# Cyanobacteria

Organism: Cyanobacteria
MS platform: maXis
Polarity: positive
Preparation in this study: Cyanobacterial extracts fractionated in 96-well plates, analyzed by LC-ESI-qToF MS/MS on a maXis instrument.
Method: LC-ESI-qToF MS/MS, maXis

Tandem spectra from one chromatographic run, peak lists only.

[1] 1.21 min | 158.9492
peak 157.005 / 63
peak 147.005 / 153
peak 146.009 / 325
peak 142.900 / 64
peak 141.967 / 55
peak 139.004 / 92
peak 138.008 / 70
peak 137.002 / 316
peak 136.877 / 78
peak 134.016 / 70
peak 125.973 / 66
peak 125.005 / 81
peak 120.003 / 77
peak 117.004 / 224
peak 116.974 / 81
peak 116.005 / 349
peak 115.941 / 74
peak 107.996 / 225
peak 107.001 / 522
peak 106.965 / 106
peak 98.992 / 144
peak 97.995 / 999
peak 97.972 / 58
peak 89.978 / 63

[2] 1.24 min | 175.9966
peak 163.930 / 60
peak 160.080 / 67
peak 159.006 / 53
peak 158.956 / 63
peak 158.122 / 49
peak 158.017 / 59
peak 148.005 / 59
peak 147.006 / 64
peak 146.007 / 423
peak 138.999 / 213
peak 138.980 / 91
peak 138.955 / 62
peak 138.001 / 196
peak 137.126 / 78
peak 137.002 / 999
peak 136.911 / 73
peak 134.981 / 71
peak 134.962 / 55
peak 129.958 / 59
peak 125.016 / 141
peak 118.048 / 62
peak 118.003 / 76
peak 117.006 / 104
peak 116.005 / 639
peak 108.995 / 73
peak 108.000 / 50
peak 107.001 / 673
peak 101.004 / 198
peak 100.075 / 109
peak 97.995 / 956
peak 89.982 / 76
peak 80.068 / 74

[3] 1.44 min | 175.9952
peak 156.961 / 38
peak 153.038 / 47
peak 153.015 / 58
peak 147.006 / 51
peak 146.007 / 333
peak 143.985 / 49
peak 138.994 / 45
peak 138.959 / 51
peak 138.003 / 174
peak 137.833 / 37
peak 137.089 / 55
peak 137.002 / 870
peak 136.941 / 45
peak 134.952 / 32
peak 132.037 / 45
peak 117.002 / 82
peak 116.005 / 449
peak 108.998 / 44
peak 107.998 / 53
peak 107.032 / 46
peak 107.000 / 591
peak 101.005 / 210
peak 100.076 / 97
peak 99.991 / 38
peak 98.995 / 155
peak 97.995 / 999
peak 97.914 / 51
peak 89.981 / 48

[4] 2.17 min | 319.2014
peak 317.205 / 82
peak 296.898 / 90
peak 292.889 / 103
peak 259.002 / 51
peak 257.980 / 80
peak 257.083 / 86
peak 242.979 / 152
peak 241.992 / 84
peak 240.988 / 537
peak 240.784 / 82
peak 238.972 / 78
peak 199.975 / 103
peak 188.130 / 88
peak 186.923 / 105
peak 180.985 / 92
peak 165.191 / 82
peak 164.966 / 97
peak 163.973 / 127
peak 162.998 / 80
peak 162.974 / 999
peak 162.920 / 78
peak 134.976 / 72
peak 128.083 / 90
peak 123.004 / 82

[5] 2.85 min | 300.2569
peak 298.174 / 265
peak 298.137 / 277
peak 289.080 / 415
peak 287.131 / 277
peak 281.256 / 265
peak 281.064 / 271
peak 273.086 / 343
peak 269.163 / 331
peak 265.956 / 265
peak 258.252 / 253
peak 257.109 / 343
peak 253.239 / 271
peak 240.982 / 385
peak 225.074 / 253
peak 224.170 / 265
peak 223.946 / 494
peak 221.115 / 319
peak 220.110 / 452
peak 219.101 / 367
peak 209.150 / 488
peak 206.084 / 271
peak 201.068 / 373
peak 177.163 / 277
peak 177.110 / 307
peak 171.127 / 337
peak 162.975 / 469
peak 149.019 / 295
peak 141.147 / 259
peak 140.148 / 999

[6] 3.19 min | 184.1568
peak 182.127 / 434
peak 166.157 / 522
peak 166.065 / 434
peak 165.093 / 554
peak 159.074 / 630
peak 157.045 / 467
peak 153.065 / 511
peak 149.941 / 391
peak 145.988 / 565
peak 144.988 / 999
peak 143.992 / 489
peak 142.995 / 500
peak 141.057 / 543
peak 134.921 / 445
peak 133.107 / 641
peak 125.970 / 380
peak 124.994 / 597
peak 122.988 / 586
peak 118.980 / 565
peak 118.941 / 532
peak 113.965 / 434
peak 112.115 / 619
peak 107.085 / 500
peak 105.069 / 391
peak 105.036 / 478
peak 97.972 / 728

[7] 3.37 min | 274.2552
peak 259.206 / 619
peak 249.026 / 683
peak 245.147 / 658
peak 233.101 / 607
peak 219.145 / 619
peak 216.158 / 595
peak 215.042 / 771
peak 208.094 / 670
peak 204.069 / 569
peak 198.024 / 658
peak 197.082 / 759
peak 194.986 / 999
peak 193.970 / 670
peak 193.131 / 619
peak 192.145 / 708
peak 179.968 / 670
peak 179.108 / 645
peak 178.950 / 632
peak 176.157 / 683
peak 161.099 / 670
peak 159.119 / 619
peak 157.097 / 582
peak 154.086 / 658
peak 153.957 / 645
peak 152.069 / 733
peak 149.094 / 595
peak 148.015 / 632
peak 146.104 / 619
peak 145.112 / 759
peak 139.074 / 582
peak 135.115 / 935
peak 117.075 / 569
peak 115.040 / 746
peak 113.064 / 658
peak 111.083 / 746
peak 91.051 / 582

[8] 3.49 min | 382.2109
peak 380.248 / 655
peak 379.244 / 774
peak 378.682 / 127
peak 367.214 / 196
peak 350.877 / 130
peak 319.242 / 266
peak 318.239 / 999
peak 317.211 / 162
peak 305.047 / 127
peak 304.227 / 141
peak 303.194 / 176
peak 292.934 / 130
peak 289.228 / 136
peak 289.165 / 121
peak 288.230 / 170
peak 285.243 / 130
peak 283.129 / 141
peak 276.192 / 214
peak 270.772 / 176
peak 265.074 / 127
peak 260.205 / 609
peak 246.992 / 118
peak 236.762 / 124
peak 221.117 / 139
peak 204.152 / 118
peak 202.965 / 147
peak 193.843 / 136
peak 176.131 / 133
peak 176.102 / 199
peak 175.076 / 130
peak 165.054 / 121
peak 162.092 / 127
peak 156.096 / 121
peak 148.073 / 410
peak 143.086 / 124
peak 131.088 / 139

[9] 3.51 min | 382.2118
peak 380.247 / 245
peak 379.246 / 374
peak 367.217 / 104
peak 365.210 / 101
peak 343.228 / 77
peak 333.691 / 77
peak 327.135 / 92
peak 325.223 / 77
peak 320.222 / 80
peak 319.246 / 176
peak 318.242 / 999
peak 304.229 / 156
peak 291.213 / 70
peak 288.231 / 113
peak 280.100 / 72
peak 278.968 / 90
peak 276.200 / 74
peak 260.199 / 231
peak 252.130 / 135
peak 250.149 / 70
peak 241.075 / 124
peak 238.238 / 78
peak 226.887 / 80
peak 226.052 / 78
peak 223.795 / 72
peak 220.916 / 90
peak 210.086 / 95
peak 202.823 / 74
peak 176.108 / 141
peak 173.998 / 80
peak 149.102 / 77
peak 149.075 / 112
peak 148.073 / 167
peak 110.847 / 83
peak 99.056 / 75
peak 56.022 / 92

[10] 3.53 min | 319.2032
peak 317.214 / 76
peak 317.123 / 65
peak 283.202 / 76
peak 279.025 / 66
peak 278.149 / 73
peak 269.069 / 70
peak 257.201 / 70
peak 248.888 / 66
peak 242.983 / 81
peak 242.927 / 76
peak 241.987 / 66
peak 240.990 / 341
peak 240.069 / 73
peak 239.148 / 68
peak 226.171 / 65
peak 219.136 / 76
peak 215.143 / 68
peak 201.123 / 66
peak 185.129 / 65
peak 183.109 / 78
peak 181.985 / 66
peak 180.987 / 184
peak 173.138 / 73
peak 169.103 / 81
peak 164.970 / 163
peak 163.982 / 71
peak 162.974 / 999
peak 158.104 / 73
peak 157.063 / 65
peak 149.102 / 76
peak 147.126 / 65
peak 127.075 / 145
peak 121.095 / 65
peak 109.027 / 68
peak 65.006 / 71
peak 57.976 / 73

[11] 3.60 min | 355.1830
peak 353.235 / 582
peak 352.284 / 569
peak 333.654 / 721
peak 333.152 / 721
peak 330.053 / 619
peak 323.234 / 556
peak 320.228 / 607
peak 317.137 / 696
peak 307.195 / 632
peak 307.084 / 556
peak 301.208 / 696
peak 277.177 / 569
peak 277.037 / 544
peak 271.162 / 632
peak 265.026 / 582
peak 262.002 / 582
peak 258.109 / 708
peak 257.131 / 746
peak 222.128 / 607
peak 217.193 / 746
peak 216.024 / 696
peak 199.141 / 759
peak 196.973 / 582
peak 193.093 / 999
peak 189.087 / 632
peak 188.989 / 619
peak 177.091 / 721
peak 170.116 / 556
peak 167.108 / 544
peak 149.131 / 556
peak 131.887 / 544
peak 131.088 / 683
peak 124.088 / 657
peak 117.073 / 569
peak 107.086 / 544
peak 51.010 / 569

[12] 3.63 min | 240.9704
peak 239.195 / 67
peak 239.123 / 59
peak 239.083 / 61
peak 235.035 / 76
peak 220.074 / 72
peak 208.117 / 83
peak 207.137 / 69
peak 203.106 / 94
peak 203.004 / 75
peak 201.967 / 75
peak 199.115 / 81
peak 198.997 / 72
peak 195.069 / 72
peak 193.125 / 78
peak 191.050 / 75
peak 189.084 / 58
peak 184.033 / 72
peak 181.059 / 81
peak 180.988 / 257
peak 180.139 / 62
peak 179.147 / 146
peak 176.218 / 73
peak 175.110 / 67
peak 164.977 / 69
peak 163.128 / 76
peak 163.083 / 62
peak 162.975 / 999
peak 159.164 / 61
peak 147.945 / 62
peak 147.122 / 65
peak 123.114 / 64
peak 119.113 / 69
peak 119.084 / 70
peak 116.969 / 73
peak 113.062 / 67
peak 105.069 / 70

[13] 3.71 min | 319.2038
peak 317.218 / 65
peak 289.213 / 77
peak 282.122 / 63
peak 281.177 / 94
peak 280.183 / 96
peak 273.181 / 65
peak 265.198 / 63
peak 261.242 / 77
peak 258.998 / 77
peak 252.235 / 68
peak 240.987 / 420
peak 239.958 / 75
peak 239.164 / 143
peak 229.177 / 75
peak 223.155 / 96
peak 211.989 / 84
peak 210.109 / 109
peak 203.087 / 61
peak 198.103 / 61
peak 192.941 / 72
peak 191.195 / 75
peak 184.036 / 79
peak 180.986 / 183
peak 173.099 / 68
peak 166.933 / 61
peak 165.087 / 70
peak 163.974 / 147
peak 163.113 / 68
peak 162.974 / 999
peak 143.169 / 68
peak 131.083 / 92
peak 125.107 / 82
peak 123.046 / 63
peak 117.071 / 89
peak 113.062 / 73
peak 84.962 / 77

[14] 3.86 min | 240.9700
peak 239.163 / 141
peak 223.168 / 89
peak 222.156 / 73
peak 217.043 / 84
peak 200.088 / 84
peak 198.083 / 78
peak 193.158 / 149
peak 193.048 / 63
peak 191.087 / 86
peak 187.157 / 91
peak 183.117 / 62
peak 180.984 / 139
peak 179.142 / 419
peak 179.096 / 84
peak 178.102 / 84
peak 175.150 / 68
peak 167.087 / 70
peak 164.977 / 84
peak 163.973 / 107
peak 163.145 / 76
peak 162.975 / 999
peak 161.058 / 81
peak 155.036 / 76
peak 153.065 / 70
peak 151.074 / 68
peak 147.116 / 62
peak 143.000 / 86
peak 137.077 / 84
peak 135.078 / 65
peak 134.978 / 74
peak 125.027 / 94
peak 123.015 / 73
peak 121.065 / 81
peak 113.057 / 62
peak 109.100 / 66
peak 107.080 / 71

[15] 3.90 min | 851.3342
peak 849.495 / 66
peak 848.475 / 68
peak 838.394 / 85
peak 815.297 / 118
peak 772.320 / 70
peak 717.226 / 76
peak 713.388 / 80
peak 666.805 / 76
peak 643.288 / 66
peak 643.106 / 76
peak 636.225 / 70
peak 605.041 / 100
peak 515.270 / 93
peak 499.900 / 89
peak 481.171 / 72
peak 474.853 / 82
peak 465.063 / 99
peak 452.903 / 87
peak 450.918 / 72
peak 441.227 / 85
peak 440.218 / 82
peak 438.241 / 95
peak 438.204 / 537
peak 437.194 / 999
peak 398.012 / 72
peak 365.913 / 100
peak 361.177 / 66
peak 323.061 / 80
peak 311.919 / 68
peak 274.157 / 59
peak 263.812 / 74
peak 207.094 / 76
peak 185.053 / 87
peak 147.996 / 82

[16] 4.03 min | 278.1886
peak 276.196 / 554
peak 262.108 / 567
peak 261.223 / 607
peak 260.959 / 661
peak 260.034 / 581
peak 259.142 / 648
peak 258.003 / 621
peak 245.165 / 500
peak 239.086 / 634
peak 238.883 / 540
peak 238.096 / 567
peak 238.029 / 567
peak 217.064 / 675
peak 213.929 / 797
peak 211.109 / 607
peak 206.083 / 554
peak 203.118 / 472
peak 202.084 / 648
peak 195.921 / 715
peak 195.086 / 527
peak 186.151 / 594
peak 175.113 / 999
peak 172.858 / 472
peak 171.117 / 472
peak 161.074 / 661
peak 160.130 / 500
peak 147.080 / 621
peak 146.111 / 607
peak 133.064 / 554

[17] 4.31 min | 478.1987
peak 476.210 / 439
peak 475.258 / 341
peak 469.287 / 454
peak 460.132 / 431
peak 459.304 / 318
peak 435.936 / 356
peak 410.654 / 333
peak 402.112 / 310
peak 401.908 / 363
peak 401.230 / 310
peak 400.147 / 356
peak 399.211 / 999
peak 391.097 / 325
peak 389.146 / 363
peak 378.906 / 378
peak 378.871 / 310
peak 377.199 / 401
peak 376.875 / 484
peak 367.121 / 333
peak 339.197 / 341
peak 323.147 / 378
peak 306.861 / 303
peak 303.249 / 318
peak 281.179 / 341
peak 262.949 / 303
peak 261.135 / 356
peak 247.173 / 394
peak 245.193 / 341
peak 213.132 / 371
peak 207.008 / 341
peak 175.107 / 348
peak 165.133 / 295
peak 158.996 / 325
peak 121.104 / 310
peak 101.951 / 310
peak 93.070 / 325

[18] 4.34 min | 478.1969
peak 476.199 / 770
peak 475.950 / 689
peak 475.364 / 608
peak 475.321 / 554
peak 468.787 / 554
peak 461.328 / 581
peak 446.025 / 581
peak 422.687 / 621
peak 417.225 / 635
peak 416.120 / 581
peak 409.263 / 554
peak 400.218 / 999
peak 399.208 / 959
peak 370.166 / 675
peak 360.969 / 729
peak 353.195 / 621
peak 341.202 / 594
peak 338.202 / 635
peak 327.152 / 581
peak 325.200 / 581
peak 324.910 / 608
peak 317.137 / 743
peak 311.038 / 594
peak 305.137 / 675
peak 299.156 / 635
peak 284.876 / 554
peak 263.127 / 702
peak 229.150 / 554
peak 220.100 / 581
peak 214.060 / 594
peak 205.165 / 540
peak 205.096 / 594
peak 149.097 / 662
peak 139.032 / 797
peak 137.978 / 662
peak 132.995 / 729

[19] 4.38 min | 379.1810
peak 377.231 / 334
peak 377.197 / 147
peak 360.194 / 81
peak 348.142 / 74
peak 346.213 / 87
peak 345.209 / 157
peak 338.667 / 83
peak 337.050 / 89
peak 333.168 / 642
peak 321.111 / 83
peak 315.155 / 173
peak 313.137 / 74
peak 297.156 / 91
peak 289.172 / 96
peak 277.139 / 78
peak 275.164 / 347
peak 265.158 / 79
peak 235.133 / 106
peak 223.130 / 74
peak 222.120 / 287
peak 221.116 / 999
peak 216.082 / 89
peak 210.118 / 91
peak 205.084 / 325
peak 181.963 / 81
peak 181.115 / 76
peak 180.112 / 74
peak 177.820 / 84
peak 153.116 / 74
peak 149.053 / 73
peak 147.087 / 79
peak 135.080 / 78
peak 129.067 / 84
peak 128.871 / 79
peak 118.040 / 172
peak 109.028 / 73

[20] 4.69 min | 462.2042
peak 460.375 / 691
peak 460.244 / 407
peak 459.244 / 999
peak 431.269 / 493
peak 424.325 / 432
peak 408.249 / 555
peak 403.210 / 580
peak 399.211 / 444
peak 386.697 / 567
peak 385.239 / 506
peak 382.879 / 444
peak 374.178 / 432
peak 330.049 / 580
peak 307.070 / 456
peak 305.871 / 456
peak 305.840 / 580
peak 305.137 / 592
peak 305.092 / 555
peak 301.145 / 506
peak 285.212 / 444
peak 277.835 / 481
peak 265.071 / 493
peak 258.963 / 617
peak 254.997 / 728
peak 173.135 / 555
peak 167.015 / 542
peak 141.088 / 432
peak 101.000 / 592

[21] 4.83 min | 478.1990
peak 476.240 / 771
peak 475.721 / 728
peak 475.209 / 971
peak 464.325 / 685
peak 445.530 / 728
peak 431.204 / 742
peak 416.470 / 685
peak 395.283 / 685
peak 389.788 / 685
peak 372.817 / 671
peak 370.435 / 785
peak 209.089 / 714
peak 192.101 / 756
peak 140.066 / 799
peak 96.899 / 999

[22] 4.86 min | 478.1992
peak 476.219 / 999
peak 475.223 / 950
peak 458.243 / 862

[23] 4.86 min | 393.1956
peak 391.202 / 155
peak 375.223 / 72
peak 359.216 / 79
peak 357.205 / 76
peak 355.155 / 101
peak 349.171 / 130
peak 342.174 / 88
peak 337.661 / 89
peak 327.113 / 70
peak 316.162 / 82
peak 289.179 / 151
peak 279.131 / 122
peak 273.144 / 82
peak 267.872 / 82
peak 261.134 / 89
peak 260.169 / 77
peak 239.126 / 81
peak 238.164 / 82
peak 236.139 / 165
peak 235.131 / 999
peak 230.129 / 70
peak 225.160 / 93
peak 223.126 / 77
peak 210.967 / 93
peak 206.141 / 82
peak 205.086 / 76
peak 194.135 / 82
peak 180.110 / 82
peak 161.129 / 74
peak 159.082 / 82
peak 152.081 / 72
peak 148.047 / 76
peak 138.062 / 88
peak 133.066 / 89
peak 130.037 / 91
peak 109.066 / 72

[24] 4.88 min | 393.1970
peak 391.180 / 47
peak 375.223 / 47
peak 372.813 / 48
peak 360.228 / 46
peak 359.214 / 80
peak 344.261 / 46
peak 340.137 / 46
peak 334.249 / 58
peak 331.149 / 82
peak 305.130 / 46
peak 299.152 / 50
peak 290.175 / 81
peak 289.179 / 243
peak 279.134 / 53
peak 275.161 / 67
peak 274.142 / 71
peak 261.116 / 69
peak 257.194 / 51
peak 236.138 / 74
peak 235.130 / 999
peak 215.135 / 45
peak 211.065 / 49
peak 209.109 / 47
peak 205.089 / 69
peak 203.035 / 49
peak 199.138 / 45
peak 198.142 / 47
peak 181.054 / 69
peak 180.102 / 45
peak 164.976 / 52
peak 151.007 / 51
peak 148.005 / 49
peak 116.031 / 55
peak 112.120 / 49
peak 107.088 / 45
peak 47.928 / 45

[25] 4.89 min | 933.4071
peak 481.237 / 85
peak 480.231 / 348
peak 479.236 / 244
peak 478.234 / 999

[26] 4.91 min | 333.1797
peak 331.164 / 130
peak 316.201 / 168
peak 315.194 / 143
peak 292.222 / 87
peak 289.161 / 82
peak 287.161 / 284
peak 281.163 / 82
peak 279.161 / 92
peak 278.149 / 110
peak 275.155 / 134
peak 262.008 / 77
peak 248.137 / 74
peak 247.162 / 231
peak 247.123 / 74
peak 246.158 / 999
peak 238.113 / 87
peak 235.157 / 110
peak 225.112 / 77
peak 221.111 / 86
peak 207.172 / 84
peak 207.102 / 396
peak 206.130 / 180
peak 205.156 / 86
peak 205.119 / 175
peak 191.109 / 73
peak 191.046 / 81
peak 189.166 / 73
peak 188.077 / 139
peak 187.073 / 86
peak 165.127 / 101
peak 165.056 / 92
peak 145.106 / 89
peak 133.057 / 74
peak 131.085 / 79
peak 107.082 / 73
peak 91.059 / 79

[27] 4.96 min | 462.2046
peak 460.259 / 155
peak 459.321 / 95
peak 459.254 / 344
peak 458.251 / 109
peak 429.226 / 107
peak 428.229 / 349
peak 427.227 / 999
peak 426.220 / 293
peak 414.818 / 104
peak 410.218 / 113
peak 409.212 / 166
peak 376.183 / 122
peak 371.240 / 184
peak 369.187 / 93
peak 309.131 / 91
peak 307.098 / 95
peak 247.126 / 142
peak 245.075 / 100
peak 222.058 / 95
peak 221.063 / 120
peak 220.055 / 144
peak 204.052 / 107
peak 203.050 / 153
peak 203.028 / 95
peak 199.059 / 98
peak 192.882 / 102
peak 190.167 / 98
peak 186.023 / 180
peak 181.113 / 115
peak 168.012 / 107
peak 167.059 / 91
peak 158.030 / 109
peak 147.051 / 95
peak 138.099 / 118
peak 138.060 / 93
peak 111.892 / 118

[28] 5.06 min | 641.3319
peak 563.369 / 71
peak 550.117 / 81
peak 418.218 / 96
peak 417.230 / 77
peak 378.178 / 94
peak 374.179 / 81
peak 356.182 / 69
peak 355.189 / 121
peak 350.174 / 79
peak 349.168 / 150
peak 334.210 / 179
peak 333.204 / 999
peak 331.215 / 71
peak 315.192 / 128
peak 311.164 / 72
peak 289.143 / 71
peak 287.165 / 126
peak 287.111 / 74
peak 286.156 / 143
peak 285.044 / 84
peak 277.103 / 84
peak 275.145 / 69
peak 257.916 / 98
peak 255.096 / 77
peak 247.136 / 84
peak 235.120 / 69
peak 230.970 / 72
peak 229.077 / 120
peak 225.089 / 74
peak 211.071 / 76
peak 207.096 / 222
peak 206.127 / 72
peak 155.118 / 71
peak 145.098 / 74
peak 132.088 / 74
peak 86.929 / 77

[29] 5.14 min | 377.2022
peak 375.213 / 605
peak 360.220 / 257
peak 345.265 / 365
peak 344.260 / 370
peak 344.139 / 106
peak 337.189 / 110
peak 333.195 / 97
peak 331.190 / 357
peak 321.068 / 108
peak 317.150 / 97
peak 306.139 / 119
peak 291.158 / 257
peak 288.169 / 240
peak 275.163 / 251
peak 273.184 / 128
peak 257.108 / 106
peak 250.147 / 95
peak 249.145 / 154
peak 249.121 / 104
peak 248.134 / 95
peak 236.132 / 218
peak 235.175 / 164
peak 235.130 / 999
peak 227.178 / 95
peak 225.109 / 123
peak 222.118 / 97
peak 219.139 / 108
peak 214.917 / 95
peak 195.106 / 97
peak 193.101 / 95
peak 189.090 / 177
peak 147.082 / 121
peak 138.093 / 106
peak 121.066 / 262
peak 115.079 / 99
peak 64.066 / 119

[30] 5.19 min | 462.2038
peak 460.366 / 660
peak 460.286 / 725
peak 459.325 / 757
peak 453.195 / 693
peak 441.025 / 628
peak 440.152 / 645
peak 439.229 / 596
peak 428.241 / 645
peak 425.125 / 596
peak 414.245 / 789
peak 398.262 / 612
peak 398.234 / 902
peak 389.407 / 612
peak 387.214 / 645
peak 383.209 / 660
peak 377.219 / 596
peak 373.213 / 612
peak 370.063 / 870
peak 363.071 / 660
peak 360.901 / 660
peak 323.208 / 612
peak 317.817 / 596
peak 298.148 / 564
peak 296.107 / 999
peak 277.116 / 677
peak 275.142 / 596
peak 269.101 / 564
peak 268.171 / 822
peak 266.145 / 741
peak 246.120 / 580
peak 241.056 / 773
peak 239.234 / 741
peak 237.102 / 966
peak 180.094 / 580
peak 173.104 / 806
peak 162.999 / 838

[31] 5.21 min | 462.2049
peak 449.225 / 689
peak 429.300 / 672
peak 428.237 / 672
peak 423.129 / 758
peak 405.070 / 792
peak 398.055 / 655
peak 388.928 / 810
peak 386.212 / 723
peak 384.966 / 947
peak 382.206 / 758
peak 381.203 / 723
peak 375.115 / 637
peak 373.686 / 913
peak 366.720 / 741
peak 365.144 / 637
peak 358.221 / 947
peak 354.202 / 655
peak 352.350 / 947
peak 349.165 / 741
peak 347.013 / 723
peak 331.160 / 999
peak 325.198 / 844
peak 287.192 / 810
peak 283.075 / 792
peak 278.141 / 775
peak 275.062 / 792
peak 267.217 / 672
peak 249.110 / 930
peak 242.973 / 620
peak 235.134 / 792
peak 231.040 / 672
peak 211.065 / 620
peak 208.908 / 672
peak 190.977 / 706
peak 157.022 / 689
peak 119.089 / 827

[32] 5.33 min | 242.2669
peak 200.102 / 472
peak 198.991 / 398
peak 197.023 / 361
peak 196.147 / 370
peak 194.123 / 342
peak 185.020 / 379
peak 180.982 / 389
peak 179.142 / 407
peak 173.125 / 361
peak 169.955 / 352
peak 168.060 / 425
peak 163.151 / 352
peak 162.975 / 999
peak 158.931 / 370
peak 157.100 / 379
peak 134.983 / 352
peak 119.082 / 379
peak 113.026 / 333

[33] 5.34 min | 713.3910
peak 711.376 / 351
peak 674.935 / 378
peak 664.170 / 396
peak 630.186 / 351
peak 605.884 / 378
peak 523.827 / 324
peak 500.123 / 333
peak 460.166 / 441
peak 459.240 / 342
peak 457.851 / 378
peak 414.264 / 423
peak 398.269 / 999
peak 397.206 / 342
peak 394.233 / 477
peak 377.242 / 360
peak 375.203 / 387
peak 364.126 / 360
peak 363.041 / 450
peak 362.931 / 423
peak 362.222 / 342
peak 357.224 / 360
peak 348.239 / 315
peak 338.278 / 369
peak 329.174 / 324
peak 319.153 / 405
peak 297.136 / 369
peak 294.172 / 324
peak 278.128 / 369
peak 275.862 / 360
peak 265.201 / 441
peak 253.122 / 360
peak 229.120 / 477
peak 229.075 / 486
peak 226.953 / 396
peak 172.136 / 324
peak 110.072 / 405

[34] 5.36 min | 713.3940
peak 699.408 / 799
peak 632.295 / 727
peak 601.413 / 745
peak 474.137 / 926
peak 429.147 / 926
peak 418.234 / 799
peak 417.201 / 690
peak 407.180 / 763
peak 405.916 / 799
peak 401.242 / 672
peak 399.211 / 745
peak 398.262 / 672
peak 390.830 / 745
peak 378.255 / 763
peak 373.244 / 763
peak 372.175 / 945
peak 363.146 / 745
peak 357.235 / 890
peak 347.216 / 836
peak 338.282 / 981
peak 335.200 / 781
peak 303.107 / 727
peak 302.068 / 854
peak 301.180 / 690
peak 261.045 / 763
peak 257.146 / 763
peak 227.052 / 727
peak 222.950 / 781
peak 219.103 / 654
peak 215.086 / 763
peak 193.090 / 872
peak 187.075 / 854
peak 186.072 / 727
peak 158.969 / 799
peak 143.102 / 999
peak 129.088 / 690

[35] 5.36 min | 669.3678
peak 666.497 / 346
peak 666.456 / 272
peak 654.319 / 279
peak 653.312 / 265
peak 612.293 / 285
peak 593.277 / 380
peak 592.485 / 333
peak 590.240 / 272
peak 579.257 / 394
peak 577.314 / 285
peak 535.206 / 360
peak 522.228 / 272
peak 517.138 / 258
peak 500.153 / 313
peak 477.184 / 333
peak 360.878 / 299
peak 359.201 / 272
peak 355.184 / 285
peak 347.214 / 292
peak 344.201 / 333
peak 344.157 / 360
peak 330.172 / 279
peak 329.167 / 299
peak 325.168 / 285
peak 302.174 / 550
peak 301.177 / 999
peak 297.149 / 346
peak 296.165 / 251
peak 277.123 / 285
peak 261.087 / 265
peak 259.132 / 272
peak 235.096 / 306
peak 222.142 / 272
peak 207.076 / 251
peak 199.101 / 272
peak 180.965 / 346

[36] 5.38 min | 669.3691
peak 653.006 / 153
peak 648.351 / 263
peak 633.378 / 145
peak 610.231 / 153
peak 608.369 / 149
peak 594.273 / 179
peak 593.273 / 187
peak 571.338 / 183
peak 570.306 / 145
peak 559.121 / 145
peak 530.131 / 156
peak 529.320 / 153
peak 525.289 / 179
peak 521.251 / 172
peak 494.242 / 183
peak 484.236 / 153
peak 415.220 / 347
peak 410.154 / 153
peak 393.226 / 156
peak 390.228 / 164
peak 368.143 / 172
peak 368.113 / 160
peak 360.221 / 156
peak 347.214 / 145
peak 317.179 / 160
peak 313.168 / 145
peak 302.184 / 160
peak 301.174 / 999
peak 296.168 / 156
peak 295.159 / 263
peak 294.213 / 175
peak 282.141 / 191
peak 257.134 / 160
peak 223.066 / 145
peak 204.052 / 210
peak 154.019 / 191

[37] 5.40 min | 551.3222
peak 537.368 / 66
peak 473.293 / 30
peak 331.180 / 90
peak 315.170 / 41
peak 314.170 / 86
peak 313.169 / 747
peak 301.176 / 31
peak 299.150 / 74
peak 297.163 / 46
peak 296.161 / 149
peak 295.159 / 999
peak 293.205 / 42
peak 282.148 / 86
peak 281.143 / 247
peak 279.194 / 54
peak 269.143 / 32
peak 265.148 / 33
peak 264.136 / 103
peak 263.132 / 910
peak 251.133 / 91
peak 237.153 / 35
peak 235.145 / 34

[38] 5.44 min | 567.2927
peak 565.335 / 270
peak 564.322 / 84
peak 537.310 / 101
peak 536.309 / 192
peak 535.391 / 109
peak 535.309 / 494
peak 534.312 / 124
peak 533.309 / 97
peak 343.153 / 103
peak 342.151 / 220
peak 329.137 / 347
peak 313.133 / 109
peak 312.138 / 202
peak 311.132 / 450
peak 310.122 / 149
peak 309.239 / 95
peak 309.209 / 196
peak 309.132 / 103
peak 298.114 / 118
peak 297.114 / 377
peak 281.104 / 89
peak 280.107 / 315
peak 279.191 / 255
peak 279.105 / 999
peak 277.091 / 89
peak 269.159 / 84
peak 235.108 / 107
peak 233.097 / 181
peak 209.026 / 113
peak 207.084 / 145
peak 201.035 / 119
peak 165.038 / 130
peak 163.029 / 89
peak 150.986 / 128
peak 144.963 / 89
peak 142.000 / 83

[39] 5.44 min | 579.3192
peak 577.407 / 253
peak 574.777 / 198
peak 563.351 / 291
peak 562.331 / 236
peak 544.320 / 228
peak 527.302 / 185
peak 423.337 / 219
peak 416.128 / 194
peak 367.124 / 185
peak 332.153 / 219
peak 324.223 / 291
peak 323.219 / 999
peak 323.122 / 303
peak 321.241 / 325
peak 321.196 / 194
peak 321.128 / 476
peak 319.226 / 430
peak 304.196 / 198
peak 302.183 / 792
peak 301.177 / 948
peak 298.041 / 190
peak 295.157 / 295
peak 289.067 / 207
peak 280.194 / 363
peak 279.194 / 940
peak 275.118 / 194
peak 254.984 / 215
peak 251.062 / 190
peak 247.163 / 198
peak 234.087 / 185
peak 215.013 / 190
peak 191.109 / 181
peak 135.115 / 202
peak 134.103 / 194
peak 133.084 / 181
peak 122.109 / 219

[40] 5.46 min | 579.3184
peak 563.343 / 151
peak 562.341 / 190
peak 559.364 / 142
peak 546.324 / 148
peak 544.362 / 158
peak 391.227 / 139
peak 325.199 / 345
peak 324.222 / 268
peak 323.219 / 951
peak 322.150 / 139
peak 321.232 / 200
peak 321.138 / 351
peak 319.224 / 184
peak 313.175 / 151
peak 310.196 / 139
peak 307.115 / 145
peak 302.179 / 193
peak 301.174 / 999
peak 290.157 / 158
peak 287.096 / 174
peak 280.198 / 632
peak 279.192 / 448
peak 276.133 / 142
peak 275.161 / 148
peak 269.153 / 145
peak 269.111 / 142
peak 263.133 / 148
peak 258.291 / 142
peak 248.156 / 145
peak 233.097 / 151
peak 231.085 / 135
peak 194.051 / 135
peak 188.067 / 145
peak 167.087 / 164
peak 95.083 / 193
peak 58.041 / 145
